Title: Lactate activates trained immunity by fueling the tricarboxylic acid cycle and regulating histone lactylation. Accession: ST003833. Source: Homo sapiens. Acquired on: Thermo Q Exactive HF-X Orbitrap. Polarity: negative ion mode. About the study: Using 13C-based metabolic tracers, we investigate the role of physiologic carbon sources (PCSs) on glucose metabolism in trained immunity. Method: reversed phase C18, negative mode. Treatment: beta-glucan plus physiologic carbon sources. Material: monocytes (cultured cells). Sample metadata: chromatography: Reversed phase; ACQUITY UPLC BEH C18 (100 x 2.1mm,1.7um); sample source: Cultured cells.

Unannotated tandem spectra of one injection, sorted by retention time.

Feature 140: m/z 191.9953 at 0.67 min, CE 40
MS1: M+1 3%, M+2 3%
79.9576=13%,
124.0078=100%

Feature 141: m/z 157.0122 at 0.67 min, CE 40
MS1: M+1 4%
89.0246=100%

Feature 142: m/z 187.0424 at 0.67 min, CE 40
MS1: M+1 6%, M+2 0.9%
71.0138=3%,
75.0089=3%,
78.9593=12%,
88.0406=10%,
102.9570=3%,
103.0405=3%,
104.0355=3%,
115.0212=82%,
119.0543=3%,
187.0425=100%

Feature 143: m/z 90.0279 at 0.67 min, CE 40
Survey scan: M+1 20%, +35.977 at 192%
51.0435=1%,
54.9627=1%,
72.0173=3%,
88.0122=2%,
90.0280=100%

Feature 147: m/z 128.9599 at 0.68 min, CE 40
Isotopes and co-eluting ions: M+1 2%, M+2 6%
88.0406=100%

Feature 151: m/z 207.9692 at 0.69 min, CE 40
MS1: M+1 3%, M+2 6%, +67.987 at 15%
78.9592=4%,
79.9576=14%,
96.9698=7%,
124.0078=100%

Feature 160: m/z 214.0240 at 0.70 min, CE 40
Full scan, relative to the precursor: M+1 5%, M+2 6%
88.0406=100%,
130.0627=24%

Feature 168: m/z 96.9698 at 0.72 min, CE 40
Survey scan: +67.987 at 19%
78.9592=100%,
96.9699=13%

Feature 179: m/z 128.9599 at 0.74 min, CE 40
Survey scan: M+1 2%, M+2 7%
51.8225=8%,
54.7077=6%,
55.5310=6%,
64.5666=6%,
65.9684=5%,
67.8385=7%,
68.8755=5%,
69.3488=5%,
71.5185=6%,
88.0406=100%,
93.4518=6%

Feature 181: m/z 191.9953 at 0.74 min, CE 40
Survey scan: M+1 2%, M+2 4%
79.9576=11%,
124.0078=100%

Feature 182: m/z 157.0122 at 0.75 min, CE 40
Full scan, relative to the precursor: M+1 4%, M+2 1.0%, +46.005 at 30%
89.0247=100%

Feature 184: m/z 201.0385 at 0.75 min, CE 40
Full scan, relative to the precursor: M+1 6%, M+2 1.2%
89.0246=100%,
201.0384=3%

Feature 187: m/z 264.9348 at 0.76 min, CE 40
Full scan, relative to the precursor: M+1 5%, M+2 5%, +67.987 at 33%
78.9592=3%,
96.9699=5%,
112.9860=100%,
124.0077=5%,
151.0266=8%,
180.0673=4%

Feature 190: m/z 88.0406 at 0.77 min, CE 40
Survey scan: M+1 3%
71.0139=3%,
88.0406=100%

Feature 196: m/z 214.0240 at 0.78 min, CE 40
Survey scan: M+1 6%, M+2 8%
78.9593=3%,
88.0406=100%,
130.0626=19%,
146.0655=4%

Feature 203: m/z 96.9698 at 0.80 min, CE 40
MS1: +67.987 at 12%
78.9592=100%,
96.9699=13%

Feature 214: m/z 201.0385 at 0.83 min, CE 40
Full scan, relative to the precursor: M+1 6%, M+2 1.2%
89.0246=100%

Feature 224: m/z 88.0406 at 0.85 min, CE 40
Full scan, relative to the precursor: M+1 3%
71.0140=4%,
88.0406=100%

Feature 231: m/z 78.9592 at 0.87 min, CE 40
78.9592=100%

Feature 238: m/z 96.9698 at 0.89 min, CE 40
78.9592=100%,
96.9698=13%

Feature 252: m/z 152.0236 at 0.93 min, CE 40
108.0207=33%,
109.0178=20%,
109.0240=100%,
126.0315=4%,
127.0348=12%,
152.0237=63%

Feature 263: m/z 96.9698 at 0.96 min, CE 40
78.9592=100%,
96.9698=12%

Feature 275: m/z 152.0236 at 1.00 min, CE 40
108.0207=35%,
109.0178=23%,
109.0240=100%,
126.0315=3%,
127.0346=11%,
152.0236=72%

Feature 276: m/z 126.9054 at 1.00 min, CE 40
50.0610=1%,
55.0189=1%,
79.9767=1%,
83.0504=4%,
126.9055=100%

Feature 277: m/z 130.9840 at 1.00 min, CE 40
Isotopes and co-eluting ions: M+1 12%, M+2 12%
63.0818=13%,
87.0453=17%,
88.0407=19%,
118.9666=100%

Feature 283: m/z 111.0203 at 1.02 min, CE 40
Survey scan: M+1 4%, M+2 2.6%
52.1549=2%,
61.5134=2%,
65.7232=2%,
71.4589=2%,
71.7280=2%,
100.8250=3%,
104.7050=2%,
111.0203=100%

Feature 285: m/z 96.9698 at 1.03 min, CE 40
78.9592=100%,
96.9699=12%

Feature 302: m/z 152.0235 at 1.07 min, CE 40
108.0207=37%,
109.0178=22%,
109.0240=100%,
126.0314=3%,
127.0284=3%,
127.0347=11%,
152.0237=67%

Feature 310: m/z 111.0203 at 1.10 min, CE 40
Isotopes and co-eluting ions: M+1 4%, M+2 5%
79.9574=7%,
83.0039=6%,
111.0203=100%

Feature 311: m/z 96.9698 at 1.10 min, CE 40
78.9593=100%,
96.9699=13%

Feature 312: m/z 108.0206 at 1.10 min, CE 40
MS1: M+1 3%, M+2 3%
55.6977=4%,
58.1225=4%,
87.8401=4%,
103.6124=4%,
108.0207=100%

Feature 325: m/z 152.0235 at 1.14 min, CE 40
108.0207=36%,
109.0178=24%,
109.0240=100%,
126.0312=4%,
127.0346=11%,
152.0237=74%

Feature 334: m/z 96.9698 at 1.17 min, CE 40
78.9592=100%,
96.9699=14%

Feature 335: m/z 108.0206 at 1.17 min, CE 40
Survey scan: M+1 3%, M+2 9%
51.6966=6%,
57.6608=7%,
58.0510=7%,
63.4610=7%,
78.0716=6%,
80.3551=7%,
93.7629=7%,
108.0207=100%

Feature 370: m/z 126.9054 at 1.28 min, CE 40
91.9678=1%,
126.9055=100%

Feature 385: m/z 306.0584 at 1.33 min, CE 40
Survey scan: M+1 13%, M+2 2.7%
60.0114=5%,
61.9884=100%,
77.9211=5%,
80.0644=5%,
82.0900=5%,
100.0339=5%,
100.0559=5%,
106.0300=7%,
159.1357=6%,
234.9127=5%,
237.0172=6%

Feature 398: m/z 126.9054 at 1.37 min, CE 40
126.9055=100%,
127.0153=1%

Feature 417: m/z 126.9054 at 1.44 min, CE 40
64.0894=1%,
76.9588=1%,
126.9054=100%

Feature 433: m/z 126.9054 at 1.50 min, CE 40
76.9781=1%,
78.8980=1%,
98.0648=1%,
126.9054=100%

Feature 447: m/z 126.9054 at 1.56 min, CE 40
50.0240=1%,
75.9332=1%,
108.8506=1%,
126.9055=100%
